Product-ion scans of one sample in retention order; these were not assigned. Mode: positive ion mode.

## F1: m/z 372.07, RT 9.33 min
above 50% of base peak:
98.9842 272.2582
10-50%:
174.9922 198.2216 251.0000 273.2617
below 10%:
199.2252 210.8819 224.2373 327.0074

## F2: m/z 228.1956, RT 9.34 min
above 50% of base peak:
95.0855 109.1012 175.1481
10-50%:
81.0700 83.0856 97.1012 119.0855 133.1011 176.1515 193.1586

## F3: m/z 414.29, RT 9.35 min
above 50% of base peak:
267.1225
10-50%:
107.0492 149.0599 219.1745 268.1256 285.1328 286.1365 323.1848
below 10%:
163.1120 341.1961

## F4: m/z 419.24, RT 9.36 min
above 50% of base peak:
419.2427
below 10%:
87.0443 93.0701 95.0857 105.0701 107.0857 109.1013 121.1016 133.1017 403.2149

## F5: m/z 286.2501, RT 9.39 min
above 50% of base peak:
268.2632 286.2509
10-50%:
269.2664
below 10%:
86.0601 100.0756

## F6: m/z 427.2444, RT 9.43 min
above 50% of base peak:
214.1260
10-50%:
102.0008 215.1293

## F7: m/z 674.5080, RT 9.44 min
above 50% of base peak:
117.0911
10-50%:
115.0754 175.1330 233.1747
below 10%:
99.0807 118.0944 176.1362 447.3465

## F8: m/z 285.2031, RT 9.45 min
above 50% of base peak:
285.2033
below 10%:
100.0758 109.0284 268.2633

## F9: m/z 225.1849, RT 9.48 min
above 50% of base peak:
109.0649 109.1012 137.0961
10-50%:
81.0701 95.0492 95.0856 123.0804 123.1168 151.1118 207.1743

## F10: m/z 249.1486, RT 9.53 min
above 50% of base peak:
249.1486
10-50%:
147.0804
below 10%:
115.0753 119.0855 165.0910 175.0580 175.0755 187.1483 193.0859 231.1383

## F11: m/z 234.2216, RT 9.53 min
above 50% of base peak:
234.2216
below 10%:
93.0572 119.0855 133.1012 161.0598 175.1118 175.1479 179.0704 217.1228 217.1586

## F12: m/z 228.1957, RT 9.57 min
above 50% of base peak:
95.0855 109.1012 175.1481
10-50%:
81.0701 83.0857 93.0699 97.1012 119.0855 133.1012 193.1586

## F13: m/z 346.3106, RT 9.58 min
above 50% of base peak:
346.3107
10-50%:
114.1278 129.0182 185.0808 233.1901
below 10%:
115.1311 157.0133 234.1936 315.1955 328.2977

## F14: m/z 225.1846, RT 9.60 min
above 50% of base peak:
95.0856 123.0804
10-50%:
81.0701 95.0492 97.0649 109.0649 109.1012 123.1168 151.1118 189.1638

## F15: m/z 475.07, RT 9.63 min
above 50% of base peak:
313.1978 475.0720
10-50%:
213.1098 314.2011 383.0686
below 10%:
97.0259 139.0729 255.1567 271.1512 339.1548

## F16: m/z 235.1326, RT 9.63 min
above 50% of base peak:
161.0598 217.1226 235.1328
10-50%:
105.0335 163.0755 175.1118 189.1275 218.1264
below 10%:
109.1013 119.0855

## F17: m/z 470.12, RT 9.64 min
above 50% of base peak:
202.9118
10-50%:
74.9999 101.0597
below 10%:
117.0909 184.9460 203.9153 260.9534 318.9955

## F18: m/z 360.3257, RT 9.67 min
above 50% of base peak:
360.3261
below 10%:
113.1325 114.1277 126.1275 135.0804 166.1228 247.2055 248.2008 278.2466 342.3152

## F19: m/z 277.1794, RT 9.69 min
above 50% of base peak:
277.1794
below 10%:
81.0700 95.0854 107.0853 109.1012 121.1012 189.0730 201.1275 259.1693 260.2367

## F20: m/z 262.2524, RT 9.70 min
above 50% of base peak:
262.2526
below 10%:
120.0805 121.0887 161.0419 175.0575 177.0732 189.0731 203.0888 217.1045 245.1345

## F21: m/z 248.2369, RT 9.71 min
above 50% of base peak:
248.2372
below 10%:
107.0730 119.0857 121.1011 124.0869 125.0902 133.1010 189.1272 231.1384 231.1739

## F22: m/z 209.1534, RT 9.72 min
above 50% of base peak:
209.1537
below 10%:
93.0700 95.0856 107.0855 109.1012 121.1012 135.1168 153.0909 163.1483 191.1431

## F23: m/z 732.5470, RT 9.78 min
above 50% of base peak:
117.0910
10-50%:
115.0754 175.1329 233.1748
below 10%:
99.0803 101.0962 118.0943 176.1362 447.3466 448.3521

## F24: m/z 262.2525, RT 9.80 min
above 50% of base peak:
262.2526
below 10%:
107.0729 120.0807 121.0886 161.0420 163.0575 175.0575 189.0732 203.0888 217.1044

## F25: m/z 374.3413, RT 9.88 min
above 50% of base peak:
374.3416
10-50%:
85.1013 114.1277
below 10%:
126.1277 135.0804 166.1226 248.2006 261.2209 292.2632 356.3316

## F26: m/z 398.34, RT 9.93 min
above 50% of base peak:
398.3408
below 10%:
81.0700 93.0701 95.0857 107.0855 109.1014 163.0747 357.2020 380.3311 381.3370

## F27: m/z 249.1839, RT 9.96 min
above 50% of base peak:
249.1833
10-50%:
189.1637 203.1795
below 10%:
95.0855 107.0854 133.1012 147.1167 163.1480 213.1637 231.1740

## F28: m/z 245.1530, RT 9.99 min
above 50% of base peak:
245.1535
10-50%:
81.0701 91.0543 159.1169 227.1434
below 10%:
83.0857 97.1013 105.0333 163.0754 185.1325

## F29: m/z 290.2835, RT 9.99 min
above 50% of base peak:
290.2836
below 10%:
95.0856 121.0886 134.0962 135.1040 172.9557 189.0730 203.0887 273.1866

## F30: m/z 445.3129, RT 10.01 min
above 50% of base peak:
445.3135
below 10%:
236.1496 415.0695 428.3379 429.0836 430.0923 431.0947

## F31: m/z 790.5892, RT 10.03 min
above 50% of base peak:
117.0910
10-50%:
115.0754 175.1329 233.1748
below 10%:
99.0805 101.0961 118.0942 176.1364 447.3471

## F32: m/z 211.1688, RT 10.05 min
above 50% of base peak:
95.0855 109.1011 123.0803 211.1691
10-50%:
81.0700 83.0856 97.1012 123.1167 141.0909 165.1638

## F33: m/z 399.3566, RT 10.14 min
above 50% of base peak:
296.2942
10-50%:
297.2975
below 10%:
382.3472

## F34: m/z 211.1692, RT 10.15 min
above 50% of base peak:
109.1012 127.0753 211.1692
10-50%:
81.0700 83.0857 85.1013 95.0855 109.0648 123.1167 165.1638

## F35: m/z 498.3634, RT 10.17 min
above 50% of base peak:
185.1536
10-50%:
186.1570
below 10%:
87.0442 90.9766 103.0754 158.9642 226.9516 437.2042 498.3661

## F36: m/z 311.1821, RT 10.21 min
above 50% of base peak:
311.1822
below 10%:
98.9842 101.0597 155.0467 211.1095 267.1720

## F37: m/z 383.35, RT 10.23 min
above 50% of base peak:
383.3505
10-50%:
343.1316 366.3155

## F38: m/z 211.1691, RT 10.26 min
above 50% of base peak:
95.0856 109.1012 211.1694
10-50%:
81.0700 83.0857 97.1012 98.9842 123.1168 127.0753 165.1638

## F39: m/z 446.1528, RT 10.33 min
above 50% of base peak:
318.2401
10-50%:
319.2432

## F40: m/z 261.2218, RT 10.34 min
above 50% of base peak:
143.1067
10-50%:
144.1100
below 10%:
99.0805 171.1379 221.1172 261.2201

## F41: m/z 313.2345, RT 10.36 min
above 50% of base peak:
313.2345
below 10%:
81.0701 95.0854 109.1011 269.1917 296.3310

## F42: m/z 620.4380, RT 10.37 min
above 50% of base peak:
89.0598 133.0859
10-50%:
87.0442 121.0649 147.0806 165.0905 177.1130 233.1903 277.2154 603.4115

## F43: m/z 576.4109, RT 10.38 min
above 50% of base peak:
89.0598 133.0859
10-50%:
87.0442 121.0648 165.0911 177.1121 233.1900 277.2160 447.2580 559.3848

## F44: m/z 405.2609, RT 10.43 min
above 50% of base peak:
405.2613
below 10%:
149.0235 164.1070 293.1348 365.1354

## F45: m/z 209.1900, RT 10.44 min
above 50% of base peak:
209.1900
10-50%:
83.0493 95.0855 111.0804 125.0961 153.1274 167.1431
below 10%:
97.0648 109.1012 135.1167

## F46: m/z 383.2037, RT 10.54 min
above 50% of base peak:
383.2042
10-50%:
327.1412
below 10%:
207.0624 225.0733 267.1201 268.1231 281.1357 282.1393 328.1449

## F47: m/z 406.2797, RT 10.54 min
above 50% of base peak:
129.0182 185.0808
10-50%:
186.0843 251.0067 259.1538
below 10%:
130.0216 137.0961 157.0133 260.1563 389.1096

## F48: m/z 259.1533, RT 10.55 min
above 50% of base peak:
129.0182
10-50%:
185.0808
below 10%:
130.0216

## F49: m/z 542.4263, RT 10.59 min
above 50% of base peak:
89.0598 133.0859
10-50%:
85.1013 177.1122
below 10%:
87.0441 90.0630 117.0910 243.2319 371.2281 525.3991

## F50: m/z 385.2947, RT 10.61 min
above 50% of base peak:
385.2942
below 10%:
81.0702 93.0697 95.0855 109.1015 135.1168 175.1483 228.1960 345.2395 368.3337

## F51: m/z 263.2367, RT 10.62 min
above 50% of base peak:
81.0701 95.0856 109.1012 263.2369
10-50%:
93.0700 121.1012 123.1168 133.1012 147.1169 245.2263

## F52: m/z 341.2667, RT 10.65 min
above 50% of base peak:
341.2668
below 10%:
81.0701 93.0701 95.0856 107.0854 109.1011 135.1165 297.2252 301.2128 307.2630

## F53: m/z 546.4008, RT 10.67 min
above 50% of base peak:
89.0598 133.0860
10-50%:
85.1013 121.0648 165.0911 177.1123 247.2057 291.2314 403.2329 529.3740

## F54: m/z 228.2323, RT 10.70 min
above 50% of base peak:
228.2323
10-50%:
88.0758
below 10%:
83.0857 85.1013 95.0856 97.1012 102.0914 109.1012 116.1070 130.1226

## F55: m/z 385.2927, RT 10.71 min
above 50% of base peak:
385.2930
10-50%:
349.2351 350.2387
below 10%:
95.0844 109.1000 121.0648 141.1274 277.2165 295.2262 345.1600

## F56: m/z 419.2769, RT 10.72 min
above 50% of base peak:
419.2772
below 10%:
101.0710 127.0367 155.0682 171.0628 171.1377 173.0786 293.1353 333.1665 379.2248

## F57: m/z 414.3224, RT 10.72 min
above 50% of base peak:
89.0598 121.0648 271.1538
10-50%:
85.1013 133.0859 165.0911 209.1172 272.1570
below 10%:
93.0699 397.2966

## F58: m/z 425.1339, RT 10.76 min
above 50% of base peak:
357.1472
10-50%:
358.1505
below 10%:
89.0598 95.0855 130.1588 145.1011 174.1279

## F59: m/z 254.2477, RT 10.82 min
above 50% of base peak:
254.2475
10-50%:
81.0701 83.0857 95.0856 97.1012 135.1166 149.1326 213.0367 219.2110 237.2212

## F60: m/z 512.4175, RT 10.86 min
above 50% of base peak:
89.0598 133.0859
10-50%:
85.1013 177.1122
below 10%:
87.0442 90.0631 117.0910 257.2472 327.2011 495.3888

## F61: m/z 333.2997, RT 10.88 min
above 50% of base peak:
85.1013 89.0598 151.0965
10-50%:
133.0859 283.2412
below 10%:
81.0701 95.0856 107.0702 109.1012 147.1166

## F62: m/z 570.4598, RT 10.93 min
above 50% of base peak:
89.0598 133.0860
10-50%:
85.1013 177.1123 371.2280
below 10%:
87.0443 117.0910 134.0893 553.4313 554.4374

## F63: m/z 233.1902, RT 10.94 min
above 50% of base peak:
233.1900
10-50%:
162.1040 163.1119 191.1431
below 10%:
95.0856 113.0961 119.0856 135.0804 164.1152 177.1275

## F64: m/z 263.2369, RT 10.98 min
above 50% of base peak:
81.0701 95.0855 109.1012 263.2365
10-50%:
93.0701 121.1011 123.1168 133.1012 161.1325 245.2261

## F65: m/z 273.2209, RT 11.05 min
above 50% of base peak:
217.1590
10-50%:
218.1624 273.2209
below 10%:
161.0962 189.1276

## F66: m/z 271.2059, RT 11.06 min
above 50% of base peak:
271.2060
10-50%:
95.0856
below 10%:
109.1013 121.0648 159.1169 215.1432 227.1794 228.1863 243.2106 253.1952

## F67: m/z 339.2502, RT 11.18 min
above 50% of base peak:
339.2507
below 10%:
83.0856 95.0855 97.1013 109.1013 133.1010 139.0749 247.2057 300.0624 301.0598

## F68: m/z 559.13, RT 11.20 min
above 50% of base peak:
559.1315
below 10%:
91.0575 131.0490 357.0687 358.0699 359.0670 360.0668

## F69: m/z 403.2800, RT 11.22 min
above 50% of base peak:
171.0992 403.2818
10-50%:
157.0836
below 10%:
81.0701 87.0442 90.9767 95.0855 158.9648 172.1024 371.2518

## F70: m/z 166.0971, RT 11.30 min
above 50% of base peak:
124.0870
10-50%:
125.0823 166.0975
below 10%:
84.0446 125.0711 125.0905

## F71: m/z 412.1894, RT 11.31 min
above 50% of base peak:
371.1631
10-50%:
372.1663
below 10%:
371.2396

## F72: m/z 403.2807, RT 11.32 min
above 50% of base peak:
185.1150 403.2810
10-50%:
148.0758 169.1227
below 10%:
90.9767 158.9644 165.1022 186.1180 281.2942 282.2789

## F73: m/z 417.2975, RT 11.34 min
above 50% of base peak:
185.1148 417.2975
10-50%:
186.1182

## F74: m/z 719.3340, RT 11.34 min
above 50% of base peak:
371.1629
10-50%:
372.1661 719.3353

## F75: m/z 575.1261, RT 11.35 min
above 50% of base peak:
371.1629
10-50%:
372.1661 439.1501
below 10%:
440.1531

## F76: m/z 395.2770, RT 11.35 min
above 50% of base peak:
116.0530 172.1156 395.2768
10-50%:
118.0486 173.1192 174.1111 206.0830
below 10%:
117.0567 204.0886 233.1903

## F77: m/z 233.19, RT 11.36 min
above 50% of base peak:
233.1900
10-50%:
104.0083 107.9668 163.1115 193.1301
below 10%:
80.9482 87.9769 105.0037 162.1040 191.0914

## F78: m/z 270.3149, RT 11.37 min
above 50% of base peak:
270.3151
below 10%:
85.1013 102.0911 124.0869 135.0029

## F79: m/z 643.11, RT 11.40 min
above 50% of base peak:
371.1629
10-50%:
372.1666 439.1506
below 10%:
87.0441 90.9768 158.9644 226.9522 440.1533 507.1391

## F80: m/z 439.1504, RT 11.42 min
above 50% of base peak:
371.1628
10-50%:
372.1660
below 10%:
87.0442

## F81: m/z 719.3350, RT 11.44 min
above 50% of base peak:
371.1630
10-50%:
372.1662 719.3328

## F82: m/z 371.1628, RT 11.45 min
above 50% of base peak:
371.1630
below 10%:
371.2408 371.2927 371.3479

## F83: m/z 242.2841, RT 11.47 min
above 50% of base peak:
242.2842
10-50%:
85.1013 107.9668
below 10%:
90.9768 106.9505

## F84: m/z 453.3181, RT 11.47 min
above 50% of base peak:
371.1630 453.3182
10-50%:
372.1665
below 10%:
90.9768 219.1746 385.1796

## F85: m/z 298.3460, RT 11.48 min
above 50% of base peak:
298.3463
below 10%:
90.9768 95.0342 162.9978 184.8890 258.1141

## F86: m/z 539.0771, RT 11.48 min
above 50% of base peak:
282.2756 283.2824 371.1630
10-50%:
193.0860 249.1493 281.2953 284.2851 299.3062 300.3092 372.1658

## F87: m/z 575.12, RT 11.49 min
above 50% of base peak:
371.1628
10-50%:
372.1656 439.1508
below 10%:
149.0966 282.2780 440.1540

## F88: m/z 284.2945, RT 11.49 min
above 50% of base peak:
107.9669 284.2953
10-50%:
80.9481 90.9768 243.2879
below 10%:
158.9643 175.9545

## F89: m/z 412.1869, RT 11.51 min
above 50% of base peak:
371.1630
10-50%:
172.1156 372.1662
below 10%:
107.9648 116.0507 118.0465 173.1164 174.1110 247.2057

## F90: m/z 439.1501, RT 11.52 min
above 50% of base peak:
371.1631
10-50%:
87.0442 372.1666
below 10%:
95.0857 109.1014 399.1982

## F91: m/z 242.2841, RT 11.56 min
above 50% of base peak:
242.2842
10-50%:
107.9668
below 10%:
85.1014 90.9766 100.1128 106.9503 124.1563 175.0347 225.1146

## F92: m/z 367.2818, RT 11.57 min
above 50% of base peak:
367.2818
below 10%:
90.9767 158.9636 162.9984 344.9762

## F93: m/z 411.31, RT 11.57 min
above 50% of base peak:
371.1628 411.3082
below 10%:
253.1772

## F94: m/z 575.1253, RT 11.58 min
above 50% of base peak:
371.1628
10-50%:
372.1660 439.1501
below 10%:
121.1011 249.0129 440.1531

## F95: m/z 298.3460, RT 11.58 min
above 50% of base peak:
298.3462
below 10%:
90.9767 95.0340 162.9981 184.8893 258.1133 282.2794

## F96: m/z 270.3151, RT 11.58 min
above 50% of base peak:
270.3151
below 10%:
85.1012 107.0853 124.0866 135.0028 135.1166 148.0870

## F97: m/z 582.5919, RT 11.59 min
above 50% of base peak:
282.2779
10-50%:
226.9518 281.2948 283.2823 299.3050 537.5354 538.5386
below 10%:
90.9766 158.9643 300.3093

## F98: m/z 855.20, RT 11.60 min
above 50% of base peak:
855.2069
10-50%:
91.0573 226.9515 371.1634
below 10%:
90.9768 158.9644 243.9416 355.0706 357.0667 719.3365

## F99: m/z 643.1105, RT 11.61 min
above 50% of base peak:
371.1628
10-50%:
87.0442 372.1658 439.1502
below 10%:
90.9768 158.9641 219.1743 226.9511 440.1522 507.1386

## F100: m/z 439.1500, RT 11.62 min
above 50% of base peak:
371.1629
10-50%:
372.1660
below 10%:
87.0426 399.2002

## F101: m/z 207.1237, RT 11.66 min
above 50% of base peak:
165.1136
10-50%:
83.0605 124.0869 148.0868 166.0976 166.1182 207.1244
below 10%:
80.9479 149.0710 190.0974

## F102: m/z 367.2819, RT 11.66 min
above 50% of base peak:
367.2817
10-50%:
90.9767
below 10%:
129.9876 158.9642 162.9978 169.0630 336.2657 344.9765 350.2827

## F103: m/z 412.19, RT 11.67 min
above 50% of base peak:
371.1629
10-50%:
372.1662
below 10%:
90.9766 107.9668

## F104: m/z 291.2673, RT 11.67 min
above 50% of base peak:
291.2660
10-50%:
81.0701 95.0855 109.1013 123.1167 151.1117 207.1739 221.1897 274.2549
below 10%:
83.0857

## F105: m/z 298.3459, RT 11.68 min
above 50% of base peak:
298.3461
below 10%:
85.1012 87.9771 90.9767 135.0031 137.0810 162.9978 184.8891 258.1137

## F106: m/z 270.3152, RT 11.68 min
above 50% of base peak:
270.3151
below 10%:
85.1012 124.0866 135.0027 243.1779

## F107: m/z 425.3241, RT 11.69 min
above 50% of base peak:
385.1784 425.3232
10-50%:
144.0807 385.2510
below 10%:
90.9768 95.0854 162.0915 357.1469

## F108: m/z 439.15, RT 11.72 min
above 50% of base peak:
371.1631
10-50%:
87.0442 233.1898 372.1652 399.2014 399.2718
below 10%:
90.9768 95.0858 218.9199 357.1486

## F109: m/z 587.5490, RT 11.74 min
above 50% of base peak:
587.5487
10-50%:
385.1780
below 10%:
80.9481 90.9770 95.0857 158.9640 162.9988 216.9228 226.9516 453.1643

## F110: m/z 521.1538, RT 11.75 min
above 50% of base peak:
385.1785
10-50%:
386.1816
below 10%:
80.9482 87.0441 90.9767 453.1652 486.3926

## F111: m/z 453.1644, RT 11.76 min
above 50% of base peak:
385.1785
10-50%:
386.1817
below 10%:
80.9482 371.1628

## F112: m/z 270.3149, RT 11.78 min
above 50% of base peak:
270.3151
10-50%:
135.0028
below 10%:
85.1013 124.0869 148.0866 225.1101

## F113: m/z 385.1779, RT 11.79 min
above 50% of base peak:
385.1786
below 10%:
107.9668 181.9500

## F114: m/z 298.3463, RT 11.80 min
above 50% of base peak:
298.3461
10-50%:
162.9978
below 10%:
87.9770 90.9768 95.0340 137.0806 184.8887 190.0198 258.1140

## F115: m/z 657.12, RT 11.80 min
above 50% of base peak:
385.1785
10-50%:
386.1816 453.1659
below 10%:
89.0597 90.9767 133.0860 158.9640 226.9521 454.1693

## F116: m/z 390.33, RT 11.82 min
above 50% of base peak:
390.3349
10-50%:
149.0234
below 10%:
90.9768 100.0758 129.9879 149.1327 167.0342 184.8913 185.8884 360.3230

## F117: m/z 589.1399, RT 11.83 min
above 50% of base peak:
385.1786
10-50%:
386.1816 453.1657
below 10%:
90.9768 152.0707 454.1701

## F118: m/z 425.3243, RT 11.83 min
above 50% of base peak:
385.1784 425.3237
below 10%:
253.1771

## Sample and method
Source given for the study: environmental samples
Mass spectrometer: Q Exactive
Preparation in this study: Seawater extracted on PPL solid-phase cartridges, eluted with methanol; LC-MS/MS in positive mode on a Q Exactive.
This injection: method: positive mode; material: seawater dissolved organic matter; extract: PPL solid-phase extraction
Dataset: Marine DOM Hawaii K-Bay Survey
